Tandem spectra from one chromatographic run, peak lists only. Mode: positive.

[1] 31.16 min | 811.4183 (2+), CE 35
#1 [666.2564:111]
#2 [680.2427:498]
#3 [680.9981:161]
#4 [722.7944:116]
#5 [736.7607:999]
#6 [737.4776:337]
#7 [788.5439:222]
#8 [793.7167:131]
#9 [1164.6461:97]
#10 [1165.5591:153]

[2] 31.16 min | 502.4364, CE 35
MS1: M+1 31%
#1 [235.2737:999]
#2 [261.1896:54]
#3 [268.2646:433]
#4 [375.3862:67]
#5 [381.0170:55]
#6 [478.7701:64]
#7 [484.2977:114]
#8 [485.3487:71]
#9 [487.9862:55]
#10 [494.1114:55]

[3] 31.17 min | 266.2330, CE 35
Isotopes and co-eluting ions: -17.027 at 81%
#1 [166.0843:113]
#2 [167.0373:78]
#3 [173.9799:101]
#4 [175.1329:32]
#5 [202.1097:554]
#6 [223.0176:31]
#7 [237.9833:999]
#8 [238.9979:40]
#9 [248.1184:37]

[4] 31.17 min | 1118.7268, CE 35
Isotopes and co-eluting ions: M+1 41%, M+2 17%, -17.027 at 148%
#1 [489.3751:168]
#2 [521.3131:91]
#3 [792.2691:565]
#4 [920.1982:764]
#5 [934.2583:777]
#6 [1003.4408:76]
#7 [1030.0132:276]
#8 [1036.2506:999]
#9 [1059.9083:628]
#10 [1072.7723:499]

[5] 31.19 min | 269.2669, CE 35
#1 [91.1244:66]
#2 [134.8669:267]
#3 [136.0128:81]
#4 [153.0966:254]
#5 [188.2062:108]
#6 [225.0918:96]
#7 [233.0730:265]
#8 [239.2583:269]
#9 [241.0626:999]

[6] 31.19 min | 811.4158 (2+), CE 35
#1 [666.2173:132]
#2 [680.4119:619]
#3 [722.7543:105]
#4 [736.7687:999]
#5 [737.5128:365]
#6 [788.3265:159]
#7 [789.0063:83]
#8 [793.9716:89]
#9 [1164.5107:77]
#10 [1165.5212:169]

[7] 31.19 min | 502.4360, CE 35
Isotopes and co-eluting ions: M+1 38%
#1 [235.2037:999]
#2 [236.2444:40]
#3 [268.2129:594]
#4 [412.6561:41]
#5 [416.6953:46]
#6 [438.4725:58]
#7 [443.1113:46]
#8 [473.8550:92]
#9 [484.3665:107]
#10 [485.4473:132]

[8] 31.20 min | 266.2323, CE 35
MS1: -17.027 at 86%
#1 [138.0636:37]
#2 [166.1464:117]
#3 [167.1204:67]
#4 [174.0651:38]
#5 [194.9789:33]
#6 [202.0988:565]
#7 [238.0039:999]
#8 [249.2186:58]

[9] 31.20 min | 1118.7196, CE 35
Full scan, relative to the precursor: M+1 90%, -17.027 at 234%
#1 [485.4711:764]
#2 [858.3484:448]
#3 [880.4347:774]
#4 [1100.6836:999]

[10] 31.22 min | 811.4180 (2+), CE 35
#1 [666.1661:114]
#2 [680.2231:476]
#3 [681.0002:137]
#4 [723.0398:139]
#5 [736.9658:999]
#6 [737.9780:65]
#7 [788.4883:183]
#8 [794.0583:83]
#9 [1165.4814:147]
#10 [1222.5435:71]

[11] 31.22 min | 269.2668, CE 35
#1 [149.1945:154]
#2 [156.9553:243]
#3 [207.1062:196]
#4 [209.2025:274]
#5 [223.0514:330]
#6 [227.1850:442]
#7 [241.0958:615]
#8 [241.9888:220]
#9 [251.2317:999]
#10 [252.8653:146]

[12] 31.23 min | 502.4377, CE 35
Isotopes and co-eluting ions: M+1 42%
#1 [235.2006:999]
#2 [304.1726:440]
#3 [312.2242:220]
#4 [452.3182:157]
#5 [458.5347:199]
#6 [470.8202:155]
#7 [479.2288:309]
#8 [484.1585:851]
#9 [485.2091:366]
#10 [487.3875:198]

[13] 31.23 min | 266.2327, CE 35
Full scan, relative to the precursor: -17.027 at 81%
#1 [166.0097:80]
#2 [167.0627:68]
#3 [174.0928:92]
#4 [202.0434:718]
#5 [221.1346:31]
#6 [223.1843:36]
#7 [237.9228:999]
#8 [249.1113:101]

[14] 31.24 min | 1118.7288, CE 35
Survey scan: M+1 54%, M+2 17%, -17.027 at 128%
#1 [503.3533:970]
#2 [648.3197:681]
#3 [771.1240:446]
#4 [789.3439:999]
#5 [855.7675:790]
#6 [869.3700:379]
#7 [890.2437:688]
#8 [956.3108:636]
#9 [1002.3254:972]
#10 [1100.3777:972]

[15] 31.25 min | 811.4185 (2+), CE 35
#1 [666.5823:109]
#2 [680.3814:497]
#3 [723.0371:119]
#4 [736.8885:999]
#5 [788.4691:194]
#6 [793.6396:81]
#7 [1066.4093:52]
#8 [1164.7938:77]
#9 [1165.5753:123]
#10 [1222.4841:55]

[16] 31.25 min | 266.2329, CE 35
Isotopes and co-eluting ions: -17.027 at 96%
#1 [166.1030:73]
#2 [167.0726:56]
#3 [174.1941:78]
#4 [202.0554:404]
#5 [223.0460:50]
#6 [237.9934:999]
#7 [249.2150:160]
#8 [257.0342:43]

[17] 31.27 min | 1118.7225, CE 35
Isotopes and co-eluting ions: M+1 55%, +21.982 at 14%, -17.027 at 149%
#1 [588.8654:353]
#2 [698.2750:203]
#3 [873.2482:85]
#4 [912.5059:300]
#5 [926.6254:344]
#6 [942.2660:169]
#7 [1072.0468:335]
#8 [1075.7997:999]
#9 [1086.3843:160]

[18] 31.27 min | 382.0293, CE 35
#1 [313.9383:999]

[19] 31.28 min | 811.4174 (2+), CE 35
#1 [666.2861:135]
#2 [680.1930:442]
#3 [680.9326:208]
#4 [722.7640:95]
#5 [736.7726:999]
#6 [737.4911:356]
#7 [788.2820:160]
#8 [793.5495:123]
#9 [1165.5450:207]
#10 [1166.5533:74]

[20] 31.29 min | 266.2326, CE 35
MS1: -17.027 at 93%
#1 [138.0848:34]
#2 [166.0807:121]
#3 [167.1662:53]
#4 [173.9977:64]
#5 [202.0705:475]
#6 [237.9467:999]
#7 [248.1364:55]
#8 [249.2092:319]

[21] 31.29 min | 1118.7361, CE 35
#1 [752.6664:216]
#2 [789.5377:430]
#3 [917.4380:576]
#4 [962.1405:598]
#5 [1059.7896:999]
#6 [1082.8712:464]
#7 [1086.6527:301]
#8 [1100.4865:172]

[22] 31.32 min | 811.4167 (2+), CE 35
#1 [666.2352:142]
#2 [680.2465:521]
#3 [681.0158:153]
#4 [722.8170:127]
#5 [736.7510:999]
#6 [737.4709:311]
#7 [788.3222:160]
#8 [793.5870:88]
#9 [1165.5027:188]
#10 [1222.5183:88]

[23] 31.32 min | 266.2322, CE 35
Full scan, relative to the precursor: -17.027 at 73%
#1 [166.1058:93]
#2 [167.1289:70]
#3 [174.1070:42]
#4 [202.0088:528]
#5 [222.8122:42]
#6 [230.1943:36]
#7 [238.0498:999]
#8 [249.2201:453]

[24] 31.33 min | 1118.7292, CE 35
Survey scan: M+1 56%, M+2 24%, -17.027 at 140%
#1 [415.4380:235]
#2 [623.9270:999]
#3 [661.3088:707]
#4 [827.5444:215]
#5 [927.4814:666]
#6 [1101.4996:319]
#7 [1103.1938:367]

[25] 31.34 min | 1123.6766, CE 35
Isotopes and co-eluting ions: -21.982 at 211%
#1 [995.5969:74]
#2 [1038.5215:48]
#3 [1065.7051:180]
#4 [1066.5991:999]
#5 [1067.5154:39]
#6 [1106.5408:288]

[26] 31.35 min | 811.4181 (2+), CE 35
#1 [666.2158:154]
#2 [680.2362:512]
#3 [680.9325:153]
#4 [722.7280:135]
#5 [736.7945:999]
#6 [737.4200:303]
#7 [788.4095:188]
#8 [793.5903:132]
#9 [1164.5201:92]
#10 [1165.6133:243]

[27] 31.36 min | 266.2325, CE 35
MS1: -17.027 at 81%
#1 [166.0960:98]
#2 [166.9256:65]
#3 [174.0284:76]
#4 [202.0407:470]
#5 [203.0942:37]
#6 [237.9728:999]
#7 [249.1919:413]

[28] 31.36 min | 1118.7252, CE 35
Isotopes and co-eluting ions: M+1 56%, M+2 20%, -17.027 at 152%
#1 [686.9774:680]
#2 [807.4908:557]
#3 [858.8027:999]
#4 [1004.2007:189]
#5 [1032.9026:556]
#6 [1066.6328:339]
#7 [1074.8788:253]

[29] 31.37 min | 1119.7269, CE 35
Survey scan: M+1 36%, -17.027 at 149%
#1 [733.4795:148]
#2 [749.4799:232]
#3 [854.7231:237]
#4 [859.3545:202]
#5 [933.2621:219]
#6 [956.7468:106]
#7 [957.4597:999]
#8 [989.2231:470]
#9 [1033.1748:191]
#10 [1100.7313:223]

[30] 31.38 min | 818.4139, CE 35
#1 [665.7159:132]
#2 [679.9951:561]
#3 [687.8121:104]
#4 [736.5453:657]
#5 [744.1722:108]
#6 [777.6876:336]
#7 [778.3990:192]
#8 [786.6030:999]
#9 [800.7074:118]
#10 [801.5099:101]

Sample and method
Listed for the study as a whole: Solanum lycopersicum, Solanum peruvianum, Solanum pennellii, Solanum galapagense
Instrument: LTQ-FT (Thermo Fisher Scientific)
This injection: cultivar: LA1777; tissue: fruit; organism: Solanum habrochaites
Dataset: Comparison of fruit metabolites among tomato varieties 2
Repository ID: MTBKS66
